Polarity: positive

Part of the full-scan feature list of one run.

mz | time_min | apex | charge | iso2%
111.518 | 16.48 | 1.5e1 | - | -
619.602 | 16.49 | 5.1e1 | - | -
572.512 | 16.49 | 3.8e1 | - | -
487.378 | 16.49 | 3.3e1 | - | -
555.574 | 16.49 | 2.9e1 | - | -
749.538 | 16.49 | 2.6e1 | - | -
140.996 | 16.49 | 2.2e1 | - | -
694.726 | 16.49 | 1.9e1 | - | -
640.682 | 16.49 | 1.8e1 | - | -
149.029 | 16.49 | 1.7e1 | - | -
142.102 | 16.49 | 1.0e1 | - | -
524.512 | 16.50 | 5.0e1 | - | -
587.527 | 16.50 | 3.7e1 | - | -
629.585 | 16.50 | 3.2e1 | - | -
686.660 | 16.50 | 2.6e1 | - | -
384.355 | 16.50 | 1.4e1 | - | -
434.370 | 16.50 | 1.4e1 | - | -
626.579 | 16.51 | 2.9e1 | - | -
705.521 | 16.51 | 2.7e1 | - | -
463.412 | 16.51 | 8.1e0 | - | -
338.346 | 16.51 | 5.2e1 | - | -
581.590 | 16.51 | 4.3e1 | - | -
551.536 | 16.51 | 4.2e1 | - | -
401.291 | 16.51 | 4.2e1 | 1 | -
688.665 | 16.51 | 3.9e1 | - | -
170.099 | 16.51 | 1.3e1 | - | -
676.671 | 16.52 | 5.0e1 | - | -
644.617 | 16.52 | 5.0e1 | - | -
617.573 | 16.52 | 4.8e1 | - | -
603.569 | 16.52 | 4.1e1 | - | -
600.549 | 16.52 | 4.1e1 | - | -
556.579 | 16.52 | 3.9e1 | - | -
537.516 | 16.52 | 3.1e1 | - | -
184.986 | 16.52 | 2.6e1 | - | -
687.678 | 16.52 | 2.3e1 | - | -
536.520 | 16.53 | 5.4e1 | - | -
554.571 | 16.53 | 5.3e1 | - | -
357.263 | 16.53 | 3.7e1 | - | -
647.620 | 16.53 | 3.6e1 | - | -
575.529 | 16.53 | 3.5e1 | - | -
507.474 | 16.53 | 2.0e1 | - | -
506.478 | 16.53 | 2.0e1 | - | -
261.139 | 16.53 | 1.8e1 | - | -
579.570 | 16.54 | 5.1e1 | - | -
519.469 | 16.54 | 2.4e1 | - | -
654.600 | 16.54 | 2.3e1 | - | -
521.479 | 16.54 | 2.3e1 | - | -
616.581 | 16.55 | 5.7e1 | - | -
568.581 | 16.55 | 5.6e1 | - | -
102.131 | 16.55 | 3.1e1 | - | -
612.190 | 16.55 | 3.0e1 | 1 | -
523.504 | 16.55 | 2.8e1 | - | -
217.111 | 16.55 | 2.7e1 | - | -
535.505 | 16.55 | 2.6e1 | - | -
528.417 | 16.55 | 2.1e1 | - | -
583.493 | 16.55 | 2.0e1 | - | -
533.366 | 16.55 | 1.6e1 | - | -
660.646 | 16.56 | 5.6e1 | - | -
642.592 | 16.56 | 4.3e1 | - | -
615.555 | 16.56 | 4.1e1 | - | -
572.504 | 16.56 | 3.0e1 | - | -
498.498 | 16.56 | 2.8e1 | - | -
547.506 | 16.56 | 2.7e1 | - | -
102.085 | 16.56 | 2.4e1 | - | -
406.337 | 16.57 | 4.7e1 | - | -
666.699 | 16.57 | 3.1e1 | - | -
626.207 | 16.57 | 2.2e1 | - | -
184.989 | 16.57 | 2.0e1 | - | -
611.186 | 16.57 | 4.4e1 | - | -
704.700 | 16.57 | 3.4e1 | - | -
103.959 | 16.57 | 2.9e1 | - | -
136.020 | 16.57 | 2.1e1 | - | -
511.499 | 16.57 | 1.9e1 | - | -
565.548 | 16.58 | 4.5e1 | - | -
630.596 | 16.58 | 4.4e1 | - | -
623.621 | 16.58 | 4.3e1 | - | -
627.571 | 16.58 | 3.3e1 | - | -
563.526 | 16.58 | 3.2e1 | - | -
631.592 | 16.58 | 3.1e1 | - | -
734.744 | 16.58 | 1.7e1 | - | -
699.614 | 16.58 | 1.7e1 | - | -
478.448 | 16.58 | 1.1e1 | - | -
607.594 | 16.59 | 5.6e1 | - | -
611.199 | 16.59 | 5.0e1 | - | -
581.580 | 16.59 | 4.8e1 | - | -
609.617 | 16.59 | 4.7e1 | - | -
577.549 | 16.59 | 4.5e1 | - | -
624.205 | 16.59 | 2.6e1 | - | -
557.476 | 16.59 | 1.8e1 | - | -
453.793 | 16.59 | 1.4e1 | - | -
243.893 | 16.59 | 1.4e1 | - | -
640.699 | 16.59 | 1.3e1 | - | -
664.670 | 16.60 | 5.8e1 | - | -
635.622 | 16.60 | 4.1e1 | - | -
718.711 | 16.60 | 3.4e1 | - | -
720.714 | 16.60 | 2.7e1 | - | -
217.106 | 16.60 | 2.6e1 | - | -
570.480 | 16.60 | 2.5e1 | - | -
487.361 | 16.60 | 2.3e1 | - | -
407.348 | 16.60 | 2.2e1 | - | -
452.413 | 16.60 | 2.1e1 | - | -
750.517 | 16.60 | 1.9e1 | - | -
644.607 | 16.61 | 4.8e1 | - | -
645.610 | 16.61 | 3.9e1 | - | -
509.495 | 16.61 | 2.0e1 | - | -
543.461 | 16.61 | 1.7e1 | - | -
595.597 | 16.62 | 4.9e1 | - | -
182.192 | 16.62 | 4.7e1 | - | -
575.528 | 16.62 | 4.3e1 | - | -
598.517 | 16.62 | 3.4e1 | - | -
684.645 | 16.62 | 2.9e1 | - | -
484.389 | 16.62 | 2.0e1 | - | -
534.508 | 16.62 | 3.9e1 | - | -
536.515 | 16.62 | 3.7e1 | - | -
512.529 | 16.62 | 2.7e1 | - | -
724.677 | 16.62 | 1.9e1 | - | -
597.513 | 16.62 | 1.9e1 | - | -
500.527 | 16.62 | 1.4e1 | - | -
747.745 | 16.62 | 9.1e0 | - | -
588.558 | 16.63 | 4.3e1 | - | -
508.486 | 16.63 | 3.1e1 | - | -
487.381 | 16.63 | 2.7e1 | - | -
533.480 | 16.63 | 2.7e1 | - | -
669.622 | 16.63 | 2.2e1 | - | -
729.684 | 16.63 | 1.9e1 | - | -
335.281 | 16.63 | 1.7e1 | - | -
100.511 | 16.63 | 1.5e1 | - | -
709.543 | 16.63 | 1.1e1 | - | -
590.574 | 16.64 | 5.8e1 | - | -
596.618 | 16.64 | 4.9e1 | - | -
605.587 | 16.64 | 4.5e1 | - | -
674.650 | 16.64 | 4.4e1 | - | -
579.558 | 16.64 | 3.9e1 | - | -
665.647 | 16.64 | 3.5e1 | - | -
102.132 | 16.64 | 2.5e1 | - | -
444.349 | 16.64 | 1.7e1 | - | -
424.369 | 16.64 | 1.6e1 | - | -
537.388 | 16.64 | 8.1e0 | - | -
615.556 | 16.65 | 2.9e1 | - | -
480.447 | 16.65 | 2.6e1 | - | -
494.475 | 16.65 | 2.6e1 | - | -
523.497 | 16.65 | 2.5e1 | - | -
685.639 | 16.65 | 2.4e1 | - | -
492.469 | 16.65 | 1.7e1 | - | -
662.660 | 16.66 | 5.4e1 | - | -
602.565 | 16.66 | 5.0e1 | - | -
658.632 | 16.66 | 4.7e1 | - | -
146.986 | 16.66 | 3.9e1 | - | -
443.344 | 16.66 | 3.2e1 | - | -
558.489 | 16.66 | 2.1e1 | - | -
673.661 | 16.66 | 1.9e1 | - | -
490.357 | 16.66 | 1.1e1 | - | -
551.528 | 16.67 | 3.4e1 | - | -
556.571 | 16.67 | 2.7e1 | - | -
437.355 | 16.67 | 2.7e1 | - | -
528.562 | 16.67 | 1.8e1 | - | -
621.611 | 16.68 | 5.0e1 | - | -
261.151 | 16.68 | 4.4e1 | - | -
401.292 | 16.68 | 3.8e1 | - | -
581.591 | 16.68 | 3.4e1 | - | -
440.358 | 16.68 | 1.7e1 | - | -
457.362 | 16.68 | 1.3e1 | - | -
105.956 | 16.68 | 1.1e1 | - | -
524.515 | 16.68 | 4.1e1 | - | -
526.436 | 16.68 | 2.0e1 | - | -
112.022 | 16.68 | 1.7e1 | - | -
520.258 | 16.68 | 9.6e0 | - | -
429.249 | 16.69 | 5.7e1 | - | -
638.666 | 16.69 | 4.3e1 | - | -
601.547 | 16.69 | 3.7e1 | - | -
560.512 | 16.69 | 3.3e1 | - | -
597.625 | 16.69 | 2.7e1 | - | -
341.272 | 16.69 | 1.8e1 | - | -
512.410 | 16.69 | 1.6e1 | - | -
685.435 | 16.69 | 1.6e1 | - | -
571.607 | 16.69 | 1.1e1 | - | -
616.586 | 16.70 | 5.0e1 | - | -
595.609 | 16.70 | 3.8e1 | - | -
647.629 | 16.70 | 3.1e1 | - | -
519.476 | 16.70 | 2.2e1 | - | -
655.608 | 16.70 | 1.8e1 | - | -
639.576 | 16.70 | 1.8e1 | - | -
587.536 | 16.71 | 3.0e1 | - | -
642.606 | 16.71 | 2.9e1 | - | -
470.462 | 16.71 | 1.8e1 | - | -
265.974 | 16.71 | 1.6e1 | - | -
726.685 | 16.71 | 1.6e1 | - | -
129.991 | 16.71 | 1.4e1 | - | -
522.509 | 16.72 | 4.2e1 | - | -
380.342 | 16.72 | 2.1e1 | - | -
632.605 | 16.73 | 5.4e1 | - | -
635.624 | 16.73 | 4.7e1 | - | -
617.579 | 16.73 | 4.4e1 | - | -
567.566 | 16.73 | 3.8e1 | - | -
559.500 | 16.73 | 2.9e1 | - | -
549.513 | 16.73 | 2.7e1 | - | -
493.455 | 16.73 | 1.8e1 | - | -
410.349 | 16.73 | 1.1e1 | - | -
638.656 | 16.73 | 5.5e1 | - | -
660.642 | 16.73 | 5.1e1 | - | -
